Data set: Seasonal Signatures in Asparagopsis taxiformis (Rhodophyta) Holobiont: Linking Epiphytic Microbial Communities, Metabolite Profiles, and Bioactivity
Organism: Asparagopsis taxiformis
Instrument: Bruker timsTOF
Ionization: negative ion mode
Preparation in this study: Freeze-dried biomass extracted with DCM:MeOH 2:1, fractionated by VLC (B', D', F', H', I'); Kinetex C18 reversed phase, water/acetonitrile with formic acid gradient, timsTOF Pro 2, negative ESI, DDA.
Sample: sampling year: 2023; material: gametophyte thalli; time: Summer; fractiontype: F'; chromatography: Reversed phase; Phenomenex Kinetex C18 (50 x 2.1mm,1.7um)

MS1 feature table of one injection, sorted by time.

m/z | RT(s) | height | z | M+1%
431.6886 | 507 | 3.4e3 | - | -
756.5303 | 507 | 1.4e3 | - | -
429.6905 | 508 | 2.4e3 | - | -
430.2498 | 508 | 1.2e3 | - | -
511.3282 | 509 | 2.0e3 | - | -
134.9732 | 509 | 1.7e3 | - | -
327.1798 | 509 | 1.6e3 | - | -
221.0671 | 509 | 1.3e3 | - | -
802.4786 | 512 | 5.4e3 | - | -
800.4815 | 512 | 5.2e3 | - | -
740.5635 | 512 | 4.3e3 | - | -
798.4847 | 512 | 3.5e3 | - | -
804.4794 | 512 | 3.1e3 | - | -
301.1600 | 512 | 3.1e3 | - | -
525.3436 | 513 | 3.6e3 | 1 | 41
343.2679 | 515 | 2.2e3 | - | -
277.1810 | 516 | 4.9e3 | - | -
618.5642 | 516 | 2.5e3 | - | -
616.5660 | 516 | 2.5e3 | - | -
329.2127 | 517 | 4.2e3 | - | -
740.4249 | 517 | 3.6e3 | - | -
351.3267 | 517 | 2.5e3 | - | -
489.2683 | 517 | 2.0e3 | - | -
329.2489 | 518 | 4.5e3 | - | -
373.0669 | 518 | 4.3e3 | - | -
742.4230 | 518 | 3.6e3 | - | -
116.9726 | 518 | 1.3e3 | - | -
403.2879 | 518 | 1.3e3 | - | -
469.2408 | 520 | 3.7e3 | - | -
429.2476 | 520 | 3.7e3 | 1 | 34
488.2566 | 520 | 2.0e3 | - | -
365.2186 | 520 | 2.0e3 | - | -
486.2582 | 520 | 1.8e3 | - | -
477.3047 | 521 | 3.5e3 | - | -
507.2185 | 521 | 3.0e3 | - | -
471.2411 | 521 | 2.7e3 | - | -
465.2242 | 522 | 1.8e3 | - | -
236.1057 | 522 | 1.3e3 | - | -
414.8201 | 524 | 5.7e3 | - | -
412.8219 | 524 | 5.2e3 | - | -
307.1955 | 524 | 4.8e3 | - | -
334.8939 | 524 | 3.6e3 | - | -
330.8979 | 524 | 3.4e3 | - | -
334.3119 | 525 | 5.3e3 | - | -
398.3279 | 525 | 3.7e3 | - | -
522.3815 | 527 | 2.3e3 | - | -
553.2063 | 528 | 5.4e3 | - | -
597.2322 | 528 | 4.0e3 | - | -
534.2454 | 528 | 3.5e3 | - | -
563.2367 | 528 | 3.2e3 | - | -
319.2280 | 528 | 2.9e3 | - | -
341.2701 | 528 | 2.8e3 | - | -
437.2913 | 528 | 2.3e3 | - | -
561.2559 | 528 | 2.1e3 | - | -
428.3386 | 530 | 6.2e3 | - | -
350.3068 | 530 | 5.6e3 | - | -
413.2910 | 530 | 3.3e3 | - | -
368.3177 | 530 | 2.5e3 | - | -
577.2535 | 530 | 2.3e3 | - | -
369.2810 | 530 | 1.6e3 | - | -
495.4423 | 532 | 1.5e3 | - | -
491.3206 | 535 | 2.5e3 | - | -
367.1629 | 535 | 1.6e3 | - | -
658.2777 | 537 | 4.9e3 | 1 | 35
672.2933 | 537 | 4.7e3 | 1 | 29
256.1250 | 537 | 4.4e3 | - | -
373.2030 | 537 | 4.3e3 | - | -
621.4048 | 537 | 3.6e3 | - | -
355.2132 | 537 | 3.2e3 | - | -
788.4994 | 537 | 2.9e3 | - | -
495.3186 | 537 | 2.2e3 | - | -
411.1696 | 537 | 2.1e3 | - | -
144.9648 | 537 | 1.7e3 | - | -
677.2759 | 537 | 1.6e3 | - | -
285.2637 | 537 | 1.4e3 | - | -
521.2202 | 539 | 1.3e3 | - | -
154.9476 | 541 | 1.6e3 | - | -
467.2319 | 542 | 4.2e3 | - | -
476.2760 | 542 | 3.9e3 | 1 | 42
681.3213 | 542 | 2.5e3 | - | -
425.1861 | 542 | 1.5e3 | - | -
456.2709 | 542 | 1.3e3 | - | -
678.2770 | 542 | 1.3e3 | - | -
560.2625 | 544 | 2.5e3 | - | -
623.2482 | 544 | 2.2e3 | - | -
172.9581 | 544 | 2.0e3 | - | -
587.2722 | 544 | 1.9e3 | - | -
534.3820 | 544 | 1.7e3 | - | -
409.4059 | 544 | 1.3e3 | - | -
717.4734 | 546 | 3.0e3 | - | -
633.5281 | 546 | 2.6e3 | - | -
305.0039 | 546 | 1.5e3 | - | -
497.2817 | 546 | 1.5e3 | - | -
536.2958 | 546 | 1.3e3 | - | -
262.8388 | 548 | 1.6e3 | - | -
349.2368 | 550 | 5.3e3 | - | -
363.2524 | 550 | 4.5e3 | - | -
339.2076 | 550 | 4.1e3 | - | -
321.2421 | 550 | 3.9e3 | - | -
689.5210 | 550 | 3.2e3 | - | -
755.6412 | 550 | 2.9e3 | - | -
587.4534 | 550 | 2.5e3 | - | -
343.1919 | 551 | 2.8e3 | - | -
469.2310 | 551 | 1.8e3 | - | -
470.2229 | 553 | 6.1e3 | - | -
124.9245 | 553 | 5.9e3 | - | -
126.9223 | 553 | 5.9e3 | - | -
432.2487 | 553 | 5.6e3 | - | -
140.9382 | 553 | 5.2e3 | - | -
138.9402 | 553 | 4.9e3 | - | -
480.2518 | 553 | 2.8e3 | - | -
783.5268 | 555 | 2.6e3 | - | -
718.4774 | 555 | 1.7e3 | - | -
236.9165 | 557 | 4.1e3 | - | -
446.3315 | 557 | 3.2e3 | - | -
400.3254 | 557 | 2.9e3 | - | -
545.2610 | 557 | 2.2e3 | - | -
434.3283 | 559 | 3.9e3 | - | -
681.1033 | 561 | 1.6e3 | - | -
679.1053 | 561 | 1.2e3 | - | -
403.3280 | 562 | 2.3e3 | - | -
410.2665 | 562 | 2.3e3 | - | -
299.0273 | 564 | 2.6e3 | - | -
599.5446 | 566 | 4.8e3 | 1 | 48
583.2414 | 566 | 2.6e3 | - | -
555.3909 | 566 | 1.9e3 | - | -
383.1755 | 566 | 1.4e3 | - | -
523.2180 | 566 | 1.3e3 | - | -
531.2453 | 568 | 5.8e3 | - | -
575.2721 | 568 | 5.2e3 | - | -
487.3554 | 568 | 4.8e3 | - | -
621.2777 | 568 | 4.4e3 | - | -
447.2374 | 568 | 3.3e3 | - | -
317.2490 | 568 | 2.7e3 | - | -
569.2253 | 568 | 2.5e3 | - | -
594.2663 | 568 | 2.0e3 | - | -
345.2828 | 568 | 1.7e3 | - | -
127.0017 | 568 | 1.6e3 | - | -
236.1054 | 568 | 1.2e3 | - | -
654.3018 | 568 | 1.1e3 | - | -
479.3745 | 570 | 6.2e3 | - | -
282.2809 | 570 | 5.4e3 | - | -
365.2192 | 570 | 1.5e3 | - | -
309.8241 | 570 | 1.3e3 | - | -
194.9063 | 570 | 1.1e3 | - | -
652.2866 | 572 | 4.1e3 | - | -
417.3406 | 572 | 3.7e3 | - | -
591.4309 | 572 | 3.0e3 | - | -
488.2575 | 572 | 2.5e3 | - | -
612.2719 | 572 | 2.2e3 | - | -
411.2581 | 572 | 2.1e3 | - | -
306.2525 | 572 | 2.0e3 | - | -
448.2425 | 572 | 1.6e3 | - | -
240.7521 | 572 | 1.5e3 | - | -
517.3898 | 574 | 4.9e3 | - | -
503.3736 | 574 | 4.7e3 | - | -
715.4575 | 574 | 4.0e3 | 1 | 53
556.4949 | 574 | 2.7e3 | - | -
638.2720 | 574 | 1.9e3 | - | -
703.4568 | 574 | 1.8e3 | - | -
471.2696 | 574 | 1.4e3 | - | -
325.3116 | 574 | 1.2e3 | - | -
720.2949 | 576 | 4.4e3 | - | -
323.2601 | 576 | 3.7e3 | - | -
328.2862 | 576 | 3.7e3 | - | -
734.3086 | 576 | 2.2e3 | - | -
591.4630 | 576 | 1.9e3 | - | -
809.5418 | 576 | 1.7e3 | - | -
701.4414 | 576 | 1.7e3 | - | -
557.2634 | 576 | 1.6e3 | - | -
311.1183 | 577 | 1.3e3 | - | -
575.4353 | 579 | 5.0e3 | - | -
653.4287 | 579 | 2.6e3 | - | -
625.5602 | 581 | 4.1e3 | - | -
596.8516 | 581 | 4.0e3 | - | -
377.3429 | 581 | 2.6e3 | - | -
199.1708 | 581 | 1.3e3 | - | -
669.6221 | 583 | 6.2e3 | 1 | 50
601.2884 | 583 | 4.1e3 | - | -
574.2772 | 585 | 5.6e3 | - | -
647.2946 | 585 | 3.1e3 | - | -
381.3737 | 585 | 1.6e3 | - | -
605.4469 | 585 | 1.6e3 | - | -
563.2486 | 585 | 1.3e3 | - | -
418.3342 | 587 | 6.4e3 | - | -
435.3143 | 587 | 4.3e3 | - | -
432.3490 | 587 | 4.1e3 | - | -
459.3578 | 587 | 3.2e3 | - | -
666.3026 | 589 | 5.5e3 | 1 | 33
536.2947 | 589 | 4.1e3 | 1 | 44
345.0163 | 589 | 3.8e3 | - | -
459.3271 | 589 | 2.6e3 | - | -
421.2814 | 589 | 1.7e3 | - | -
305.0039 | 591 | 4.6e3 | - | -
678.2778 | 591 | 3.0e3 | 1 | 61
448.2439 | 591 | 2.3e3 | - | -
620.2957 | 591 | 2.0e3 | - | -
456.2700 | 591 | 1.9e3 | - | -
540.2730 | 591 | 1.4e3 | - | -
351.3273 | 591 | 1.3e3 | - | -
479.3744 | 592 | 6.0e3 | - | -
488.2577 | 592 | 5.0e3 | - | -
612.2726 | 592 | 4.0e3 | - | -
695.6378 | 592 | 3.8e3 | - | -
230.8311 | 592 | 3.5e3 | - | -
560.2780 | 592 | 2.4e3 | - | -
221.1547 | 592 | 2.4e3 | - | -
468.2511 | 592 | 1.8e3 | - | -
528.2700 | 592 | 1.6e3 | - | -
465.4299 | 592 | 1.3e3 | - | -
403.3074 | 594 | 5.4e3 | - | -
351.2525 | 594 | 3.7e3 | - | -
649.3870 | 594 | 2.7e3 | - | -
552.4639 | 594 | 2.0e3 | - | -
435.2971 | 594 | 1.8e3 | - | -
566.4786 | 594 | 1.7e3 | - | -
471.3599 | 596 | 4.7e3 | - | -
725.4412 | 596 | 2.8e3 | - | -
731.4481 | 596 | 2.6e3 | - | -
578.2278 | 596 | 1.9e3 | - | -
641.2142 | 596 | 1.7e3 | - | -
461.3303 | 598 | 2.8e3 | - | -
441.3741 | 598 | 2.4e3 | - | -
220.1470 | 598 | 1.6e3 | - | -
605.2825 | 599 | 6.2e3 | - | -
516.3699 | 599 | 3.0e3 | - | -
619.2975 | 599 | 2.8e3 | - | -
656.4934 | 601 | 3.5e3 | - | -
480.3779 | 601 | 2.0e3 | - | -
517.3736 | 601 | 1.8e3 | - | -
556.2698 | 601 | 1.4e3 | - | -
639.5754 | 603 | 3.2e3 | - | -
594.5108 | 603 | 2.5e3 | - | -
562.4570 | 603 | 2.3e3 | - | -
493.3574 | 603 | 1.9e3 | - | -
505.3895 | 603 | 1.9e3 | - | -
503.3800 | 603 | 1.9e3 | - | -
466.3102 | 603 | 1.4e3 | - | -
589.4517 | 605 | 6.1e3 | - | -
239.0600 | 605 | 5.1e3 | - | -
430.3697 | 605 | 3.4e3 | - | -
580.4947 | 605 | 2.9e3 | - | -
570.4668 | 605 | 1.9e3 | - | -
309.8234 | 605 | 1.3e3 | - | -
459.3589 | 607 | 6.0e3 | - | -
441.2632 | 607 | 5.4e3 | - | -
313.0792 | 607 | 2.8e3 | - | -
406.2887 | 607 | 2.4e3 | - | -
697.6542 | 607 | 1.4e3 | - | -
583.2001 | 609 | 4.7e3 | - | -
631.2043 | 609 | 4.4e3 | - | -
587.1972 | 609 | 4.0e3 | - | -
554.5156 | 609 | 3.4e3 | - | -
843.5835 | 609 | 3.3e3 | 1 | 52
829.5679 | 609 | 2.2e3 | - | -
621.1753 | 609 | 2.2e3 | - | -
326.2706 | 609 | 2.1e3 | - | -
626.2713 | 609 | 1.9e3 | - | -
590.4908 | 609 | 1.6e3 | - | -
665.5358 | 609 | 1.4e3 | - | -
439.4156 | 609 | 1.1e3 | - | -
487.3660 | 609 | 1.1e3 | - | -
353.3425 | 611 | 1.7e3 | - | -
236.1055 | 611 | 1.5e3 | - | -
132.9003 | 611 | 1.5e3 | - | -
822.5449 | 611 | 1.4e3 | - | -
328.2859 | 613 | 5.4e3 | - | -
734.3087 | 613 | 3.5e3 | - | -
615.4847 | 613 | 2.4e3 | - | -
345.2814 | 613 | 2.3e3 | - | -
442.2651 | 613 | 1.8e3 | - | -
465.3077 | 614 | 4.0e3 | - | -
907.2765 | 614 | 2.7e3 | - | -
909.2736 | 614 | 2.4e3 | - | -
945.2518 | 614 | 2.2e3 | - | -
246.8263 | 614 | 1.5e3 | - | -
393.3740 | 616 | 3.6e3 | - | -
714.3394 | 616 | 1.5e3 | - | -
182.9889 | 618 | 4.3e3 | - | -
603.4665 | 618 | 2.9e3 | - | -
887.4633 | 618 | 2.9e3 | - | -
733.5105 | 618 | 2.3e3 | - | -
913.5080 | 618 | 2.0e3 | - | -
719.4919 | 618 | 1.7e3 | - | -
568.4947 | 618 | 1.4e3 | - | -
407.3530 | 620 | 5.8e3 | - | -
851.4887 | 620 | 5.5e3 | - | -
832.3239 | 620 | 5.1e3 | - | -
889.4636 | 620 | 3.4e3 | - | -
899.4924 | 620 | 2.8e3 | - | -
450.8710 | 620 | 2.3e3 | 2 | 69
911.5095 | 620 | 2.2e3 | - | -
631.4614 | 620 | 2.2e3 | - | -
839.5913 | 620 | 1.5e3 | - | -
891.4617 | 620 | 1.4e3 | - | -
459.3267 | 622 | 2.5e3 | - | -
484.3056 | 622 | 2.1e3 | - | -
536.2947 | 622 | 1.8e3 | - | -
305.0033 | 622 | 1.6e3 | - | -
366.2671 | 622 | 1.3e3 | - | -
785.4962 | 622 | 1.2e3 | - | -
711.5409 | 622 | 1.2e3 | - | -
460.3792 | 624 | 5.7e3 | - | -
463.3462 | 624 | 5.5e3 | - | -
332.2962 | 624 | 4.9e3 | - | -
405.0366 | 624 | 4.8e3 | - | -
391.0211 | 624 | 4.6e3 | 3 | 53
818.3083 | 624 | 2.9e3 | 1 | 45
465.3431 | 624 | 2.0e3 | - | -
345.0155 | 624 | 1.4e3 | - | -
134.8654 | 624 | 1.2e3 | - | -
657.4761 | 626 | 4.9e3 | - | -
487.3914 | 626 | 4.3e3 | - | -
443.3534 | 626 | 3.8e3 | - | -
809.5414 | 626 | 3.8e3 | 1 | 54
795.5259 | 626 | 2.5e3 | 1 | 73
427.3694 | 626 | 2.2e3 | - | -
833.3274 | 626 | 2.2e3 | - | -
467.4110 | 626 | 2.0e3 | - | -
477.2791 | 626 | 1.5e3 | - | -
571.3267 | 626 | 1.4e3 | - | -
681.4124 | 628 | 2.9e3 | - | -
582.3588 | 628 | 1.9e3 | - | -
351.2033 | 630 | 4.1e3 | - | -
297.0475 | 630 | 3.8e3 | - | -
885.5725 | 630 | 3.2e3 | - | -
829.5106 | 630 | 2.6e3 | - | -
871.5574 | 630 | 2.3e3 | - | -
915.5983 | 631 | 6.3e3 | 1 | 72
699.4215 | 631 | 3.9e3 | - | -
897.4931 | 631 | 2.9e3 | - | -
852.4925 | 631 | 2.8e3 | - | -
743.4107 | 631 | 1.8e3 | - | -
367.2621 | 631 | 1.6e3 | - | -
489.3803 | 631 | 1.4e3 | - | -
242.8303 | 631 | 1.4e3 | - | -
570.5101 | 633 | 5.8e3 | 1 | 44
671.4926 | 633 | 5.5e3 | 1 | 45
735.4818 | 633 | 3.8e3 | 1 | 47
662.3263 | 633 | 3.4e3 | - | -
699.5048 | 633 | 1.8e3 | - | -
745.4090 | 633 | 1.5e3 | - | -
606.4850 | 635 | 2.8e3 | - | -
750.3037 | 635 | 2.8e3 | - | -
833.6767 | 635 | 2.6e3 | - | -
418.3432 | 635 | 2.3e3 | - | -
411.1700 | 635 | 1.8e3 | - | -
535.4731 | 635 | 1.7e3 | - | -
293.1764 | 637 | 5.9e3 | - | -
538.4845 | 637 | 3.6e3 | - | -
729.4347 | 637 | 3.5e3 | 1 | 43
223.0287 | 637 | 3.3e3 | - | -
574.4605 | 637 | 1.6e3 | - | -
477.3595 | 637 | 1.6e3 | - | -
715.4215 | 637 | 1.6e3 | - | -
352.2057 | 637 | 1.3e3 | - | -
836.5602 | 637 | 1.1e3 | - | -
328.2856 | 639 | 4.9e3 | - | -
313.0791 | 639 | 3.8e3 | - | -
425.3067 | 639 | 2.9e3 | - | -
408.3493 | 639 | 2.5e3 | - | -
555.2671 | 639 | 2.4e3 | - | -
695.4717 | 639 | 1.9e3 | - | -
165.0412 | 639 | 1.9e3 | - | -
734.3092 | 641 | 4.8e3 | - | -
431.3164 | 641 | 4.1e3 | - | -
691.5186 | 641 | 2.8e3 | - | -
726.2596 | 641 | 2.5e3 | - | -
692.5215 | 641 | 2.0e3 | - | -
463.8792 | 643 | 4.8e3 | - | -
695.4276 | 643 | 3.5e3 | - | -
435.8476 | 643 | 3.5e3 | - | -
141.0170 | 643 | 2.8e3 | - | -
531.3726 | 643 | 2.3e3 | - | -
642.5099 | 643 | 1.9e3 | - | -
591.4308 | 643 | 1.6e3 | - | -
526.3117 | 643 | 1.3e3 | - | -
736.5306 | 643 | 1.2e3 | - | -
732.2946 | 645 | 6.0e3 | - | -
307.1958 | 645 | 5.3e3 | - | -
403.3246 | 645 | 3.7e3 | - | -
419.1515 | 645 | 3.6e3 | - | -
196.9018 | 645 | 3.4e3 | - | -
523.3937 | 645 | 2.6e3 | - | -
732.3306 | 645 | 2.2e3 | - | -
687.5038 | 645 | 2.1e3 | - | -
605.4781 | 645 | 2.0e3 | - | -
562.4416 | 645 | 1.9e3 | - | -
509.2615 | 646 | 6.0e3 | - | -
659.4921 | 646 | 5.6e3 | 1 | 54
664.4906 | 646 | 4.9e3 | 1 | 49
725.5181 | 646 | 3.6e3 | - | -
574.4830 | 646 | 3.0e3 | - | -
621.4809 | 646 | 2.9e3 | - | -
553.3119 | 646 | 2.4e3 | - | -
711.5414 | 646 | 2.2e3 | - | -
697.4600 | 646 | 2.1e3 | - | -
502.4193 | 646 | 1.9e3 | - | -
633.2871 | 646 | 1.7e3 | - | -
550.4844 | 648 | 5.4e3 | - | -
